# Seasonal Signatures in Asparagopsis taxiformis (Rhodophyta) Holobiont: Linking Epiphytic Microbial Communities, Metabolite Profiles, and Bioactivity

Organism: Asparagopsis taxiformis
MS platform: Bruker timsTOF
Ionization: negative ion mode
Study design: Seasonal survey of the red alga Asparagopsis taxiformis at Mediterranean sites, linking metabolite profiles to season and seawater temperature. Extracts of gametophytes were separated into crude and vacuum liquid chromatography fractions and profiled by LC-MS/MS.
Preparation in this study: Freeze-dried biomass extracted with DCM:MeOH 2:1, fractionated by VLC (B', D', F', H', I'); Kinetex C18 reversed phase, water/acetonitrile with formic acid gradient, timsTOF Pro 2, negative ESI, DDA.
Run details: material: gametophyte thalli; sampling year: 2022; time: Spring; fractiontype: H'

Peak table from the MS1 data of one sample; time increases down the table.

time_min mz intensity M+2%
8.81 608.421 1.8e3 -
8.81 505.354 1.4e3 -
8.81 127.002 1.3e3 -
8.84 368.317 4.4e3 -
8.84 460.349 1.9e3 -
8.84 611.381 1.4e3 -
8.87 457.333 5.6e3 -
8.87 672.294 2.8e3 -
8.87 641.390 2.8e3 -
8.87 859.475 1.9e3 -
8.90 449.331 5.3e3 -
8.90 686.468 3.0e3 -
8.93 896.542 5.1e3 -
8.93 273.244 4.5e3 -
8.93 295.227 4.1e3 -
8.93 628.428 4.1e3 -
8.93 554.230 3.5e3 -
8.93 618.247 3.0e3 -
8.93 238.912 2.7e3 -
8.93 612.431 2.6e3 -
8.93 639.412 2.3e3 -
8.93 353.215 2.1e3 -
8.93 642.440 1.7e3 -
8.93 282.281 1.5e3 -
8.93 411.258 1.4e3 -
8.96 455.339 5.6e3 -
8.96 897.812 4.7e3 -
8.96 236.916 4.5e3 -
8.96 340.287 4.1e3 -
8.96 355.212 3.8e3 -
8.96 293.249 3.2e3 -
8.96 453.322 1.9e3 -
8.96 468.234 1.4e3 -
8.96 236.106 1.4e3 -
8.99 313.239 4.0e3 -
8.99 674.491 2.4e3 -
8.99 172.843 1.5e3 -
8.99 688.316 1.4e3 -
9.02 411.348 6.0e3 -
9.02 339.291 4.4e3 -
